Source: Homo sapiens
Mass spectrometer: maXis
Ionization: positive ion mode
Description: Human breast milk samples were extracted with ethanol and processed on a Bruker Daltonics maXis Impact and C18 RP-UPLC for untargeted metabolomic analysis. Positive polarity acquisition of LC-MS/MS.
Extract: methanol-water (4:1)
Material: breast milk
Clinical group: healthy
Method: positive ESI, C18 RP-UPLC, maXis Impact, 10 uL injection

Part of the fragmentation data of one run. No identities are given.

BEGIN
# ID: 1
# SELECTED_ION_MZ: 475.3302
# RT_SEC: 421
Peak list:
161.1365  22; 239.1296  97; 245.1654  23; 246.9812  20; 257.1429  250; 258.1403  24
275.1527  999; 276.1554  117; 276.9203  22; 277.1464  24; 293.1641  445; 294.1714  53
317.1938  23; 335.1926  21; 457.3438  21
END

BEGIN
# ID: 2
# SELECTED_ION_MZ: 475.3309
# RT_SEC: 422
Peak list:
118.9731  30; 144.9968  30; 176.0944  33; 216.9671  28; 239.1295  175; 257.1394  180
257.1743  28; 258.1409  30; 272.1220  24; 275.1518  999; 276.1590  222; 277.1469  33
282.0158  35; 293.1629  602; 294.1641  52; 294.1880  43; 311.1790  45; 341.2061  39
385.1945  38; 387.1818  27; 439.3054  35; 457.3193  78
END

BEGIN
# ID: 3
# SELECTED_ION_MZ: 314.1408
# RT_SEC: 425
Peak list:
112.9960  42; 119.0801  38; 120.0898  79; 149.0605  96; 149.0963  45; 152.9840  38
153.1290  37; 175.0940  38; 193.1609  37; 239.1355  88; 257.1393  180; 258.1479  38
269.0855  98; 269.1229  53; 275.1534  999; 276.1591  156; 276.8762  39; 291.1169  48
293.1608  277; 300.1201  45; 311.1955  38; 312.1190  43
END

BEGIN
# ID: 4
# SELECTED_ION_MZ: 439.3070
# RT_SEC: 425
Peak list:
101.9388  49; 153.0134  52; 170.0118  50; 239.1307  231; 240.1364  77; 247.0560  56
257.1425  357; 273.1175  58; 275.1535  999; 277.1598  55; 293.1644  623; 294.1655  125
297.0939  73; 312.1713  58; 315.1387  54; 317.0587  52; 341.2085  62; 345.2069  64
350.8650  62; 370.1786  73; 371.1643  72; 418.8564  54
END

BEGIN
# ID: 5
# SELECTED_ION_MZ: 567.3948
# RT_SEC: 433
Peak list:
113.0598  37; 136.9314  37; 263.2006  41; 265.1504  43; 267.1648  125; 283.1603  91
285.1759  174; 301.1295  37; 301.1689  463; 302.1762  39; 303.1844  999; 304.2008  133
313.6797  39; 316.0893  45; 317.1793  45; 321.1971  138; 348.1353  38; 357.2338  41
357.2834  38; 360.2124  75; 472.3380  35; 567.3956  155
END

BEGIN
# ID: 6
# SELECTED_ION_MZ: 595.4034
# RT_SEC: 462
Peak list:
301.2052  24; 317.1791  858; 318.1833  145; 335.1900  999; 336.1943  234; 337.1923  22
END

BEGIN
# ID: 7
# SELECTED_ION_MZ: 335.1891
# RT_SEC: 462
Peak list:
112.9894  83; 130.9998  82; 140.9836  297; 151.0043  84; 167.0020  105; 168.9936  170
174.9903  78; 175.0242  70; 176.9945  74; 184.9856  86; 187.0043  67; 189.0055  93
191.0029  79; 199.0216  74; 213.0204  68; 239.0373  85; 245.1092  88; 317.1781  693
318.1854  153; 327.1071  97; 333.1539  145; 335.1903  999
END

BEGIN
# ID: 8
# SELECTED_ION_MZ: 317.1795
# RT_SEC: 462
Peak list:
105.0340  88; 106.0363  68; 110.9745  139; 140.0858  53; 148.1203  67; 154.0243  58
163.0458  65; 165.0049  155; 174.0568  49; 177.1058  67; 186.0601  61; 201.0290  49
201.0781  74; 231.0462  50; 232.1791  51; 239.1009  51; 245.1068  54; 271.1880  63
297.1457  119; 303.1840  67; 315.1753  107; 317.1775  999
END

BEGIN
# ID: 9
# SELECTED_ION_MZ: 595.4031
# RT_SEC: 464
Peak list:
301.2041  33; 317.1794  726; 318.1822  158; 319.1838  26; 335.1900  999; 336.1930  183
337.1993  22; 353.1959  23
END

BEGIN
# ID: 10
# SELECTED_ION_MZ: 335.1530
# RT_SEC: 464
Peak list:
128.9883  131; 140.9869  177; 146.9932  99; 156.9992  120; 158.9960  100; 167.0019  208
168.9818  136; 169.0193  147; 170.9957  239; 174.9892  117; 176.9867  109; 191.0013  100
193.0456  96; 198.9927  136; 204.0183  110; 225.0408  129; 245.1070  194; 279.0868  125
317.1779  999; 318.1839  169; 331.1343  113; 333.1513  351
END

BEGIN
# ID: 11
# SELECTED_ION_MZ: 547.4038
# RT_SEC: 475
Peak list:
173.0078  30; 217.0768  27; 233.0540  46; 293.1768  247; 294.1812  67; 295.1837  28
295.2169  38; 311.1902  968; 312.1906  232; 313.2029  47; 329.1996  999; 330.2004  298
332.2370  27; 344.0902  28; 347.2138  32; 352.2093  34; 356.0797  28; 365.1078  30
478.7544  32; 480.2668  28; 529.3138  44; 545.3784  65
END

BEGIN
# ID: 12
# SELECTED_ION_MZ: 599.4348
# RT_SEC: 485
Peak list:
319.1962  258; 320.2003  33; 337.2067  999; 338.2092  207; 339.2087  30; 339.2342  21
355.2166  192; 356.2199  54
END

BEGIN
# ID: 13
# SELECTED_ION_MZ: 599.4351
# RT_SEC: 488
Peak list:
319.1965  263; 320.2005  48; 321.2260  33; 337.2064  999; 338.2084  139; 339.2090  45
339.2373  21; 355.2155  203; 356.2248  37
END

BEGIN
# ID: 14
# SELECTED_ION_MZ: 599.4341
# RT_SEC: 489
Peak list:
319.1978  228; 320.1938  36; 321.2326  28; 337.2057  999; 338.2099  136; 339.2145  35
355.2158  194; 356.2189  36; 357.2513  22
END

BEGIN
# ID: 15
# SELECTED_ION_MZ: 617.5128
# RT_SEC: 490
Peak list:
170.9931  68; 185.0096  101; 190.0081  80; 203.0190  105; 225.0432  130; 253.0734  68
264.2790  76; 313.2735  161; 333.1548  73; 334.1711  320; 335.1700  995; 336.1730  186
337.1707  488; 339.1626  250; 339.2932  87; 352.1761  197; 353.1837  125; 354.1991  82
457.9881  71; 540.0113  103; 558.0239  80; 617.5131  999
END

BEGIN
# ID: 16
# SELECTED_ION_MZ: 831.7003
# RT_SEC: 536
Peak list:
115.9659  62; 164.0192  45; 184.0750  999; 184.9048  51; 185.0746  157; 279.2701  44
284.0134  38; 284.8116  43; 339.2970  45; 515.4482  61; 564.2491  39; 593.3907  49
603.5264  41; 631.6350  43; 646.1316  45; 650.5899  87; 652.5977  90; 693.5782  45
745.4590  41; 776.5820  117; 829.6813  59
END

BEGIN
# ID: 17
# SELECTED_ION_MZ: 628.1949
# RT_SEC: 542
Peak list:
221.0917  85; 223.0659  675; 225.0457  338; 266.9987  96; 268.9818  94; 281.0519  101
285.0144  476; 286.0149  93; 287.0071  97; 299.0631  545; 300.0616  125; 303.0239  91
355.0700  999; 356.0709  365; 357.0779  103; 359.0309  348; 360.0297  147; 371.1023  214
372.1034  88; 373.0898  141; 374.0876  89; 429.0915  141
END

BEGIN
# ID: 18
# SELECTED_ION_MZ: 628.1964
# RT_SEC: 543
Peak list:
167.0571  75; 223.0638  485; 224.0663  134; 225.0455  516; 267.0017  140; 281.0538  145
285.0113  399; 287.0076  65; 299.0628  439; 300.0616  163; 301.0607  142; 303.0222  98
341.0188  71; 355.0720  999; 356.0726  273; 357.0740  218; 359.0332  244; 360.0329  143
361.0258  74; 371.1016  146; 373.0916  87; 429.0852  79
END

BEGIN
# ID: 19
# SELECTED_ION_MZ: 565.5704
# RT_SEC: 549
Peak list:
109.1044  75; 127.0811  68; 251.1223  75; 265.2713  46; 281.2925  104; 282.2791  999
283.2840  306; 284.2859  47; 299.3063  211; 300.3144  70; 309.3300  123; 310.3102  904
311.3168  252; 327.3342  44; 328.3426  64; 563.4062  67
END

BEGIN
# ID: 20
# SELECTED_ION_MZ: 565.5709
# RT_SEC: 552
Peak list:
184.0758  35; 230.1391  43; 281.2969  290; 282.2812  914; 283.2809  198; 284.2900  64
297.0060  40; 299.3079  258; 309.3265  178; 310.3127  999; 311.3169  146; 327.3355  204
328.3405  83; 400.9254  38
END

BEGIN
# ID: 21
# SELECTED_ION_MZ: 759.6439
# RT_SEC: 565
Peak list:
184.0742  999; 185.0766  22; 367.3224  39; 385.2728  25; 505.3349  23; 617.5198  29
756.5035  24; 757.5161  330; 758.0220  229
END

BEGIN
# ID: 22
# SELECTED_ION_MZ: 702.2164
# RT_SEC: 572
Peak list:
167.0552  132; 184.0731  763; 223.0653  389; 225.0450  340; 266.9990  115; 281.0519  115
285.0088  310; 297.0823  96; 299.0624  487; 300.0628  181; 301.0588  81; 341.0188  113
342.0245  87; 355.0693  999; 356.0705  318; 357.0689  154; 359.0310  572; 360.0300  182
371.1014  196; 373.0805  106; 429.0880  156; 430.0833  79
END

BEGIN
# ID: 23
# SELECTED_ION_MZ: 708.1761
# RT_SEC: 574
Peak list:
86.0981  86; 124.9976  114; 184.0743  999; 185.0756  152; 223.0645  86; 286.0058  115
301.0575  64; 303.0546  106; 342.0261  64; 343.9765  69; 355.0962  67; 356.0714  138
357.0693  302; 358.0732  170; 359.0389  119; 360.0302  113; 361.0240  67; 365.1137  146
375.1080  65; 432.0965  72; 705.4491  104; 706.4783  67
END

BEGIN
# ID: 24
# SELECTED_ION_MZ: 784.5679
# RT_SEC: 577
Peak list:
117.0917  40; 124.9985  48; 157.1236  21; 175.1333  26; 184.0733  999; 185.0766  47
233.1757  45; 331.2157  26; 389.2506  32; 447.2968  27; 505.3464  20; 563.3784  25
603.5399  222; 604.5402  26; 617.5204  21; 621.4163  26; 680.4717  20; 739.5049  22
END

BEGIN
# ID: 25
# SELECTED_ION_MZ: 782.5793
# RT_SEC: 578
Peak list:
117.0900  59; 157.1213  56; 175.1323  115; 176.1344  65; 184.0748  999; 233.1710  125
289.2013  50; 291.2245  46; 313.2002  48; 389.2563  59; 393.3402  51; 505.3347  58
545.3619  58; 561.3687  86; 563.3813  132; 564.3763  77; 617.5135  85; 621.4236  125
622.4331  56; 643.5228  46; 679.4666  53; 737.4943  70
END

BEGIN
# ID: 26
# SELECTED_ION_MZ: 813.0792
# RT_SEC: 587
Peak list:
175.1334  104; 184.0750  999; 185.0792  87; 186.1225  57; 197.1135  88; 207.9988  57
233.1771  96; 371.2436  59; 389.2594  134; 429.2844  80; 447.2955  213; 449.3205  61
484.1087  62; 503.3252  76; 505.3306  215; 563.3794  126; 564.3725  86; 621.4074  65
679.4631  90; 680.4565  61; 737.4951  92; 795.5405  89
END

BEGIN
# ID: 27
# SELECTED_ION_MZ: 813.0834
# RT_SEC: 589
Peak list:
86.0963  51; 87.0460  55; 99.0799  56; 115.0741  71; 124.9963  82; 157.1223  128
184.0750  999; 185.0797  170; 208.0011  71; 331.2184  71; 332.2115  55; 387.2372  48
389.2570  100; 447.2912  134; 503.3238  93; 505.3362  100; 563.3723  55; 603.5471  65
679.4595  120; 680.4633  89; 737.5162  60; 795.5453  66
END

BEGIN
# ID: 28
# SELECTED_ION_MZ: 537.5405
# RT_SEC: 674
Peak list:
101.0382  44; 178.1273  38; 254.2667  43; 277.0134  44; 281.2924  263; 282.2802  999
283.2875  294; 299.3083  255; 300.3061  67; 310.3096  82; 338.1678  38; 351.1685  44
519.5233  42
END
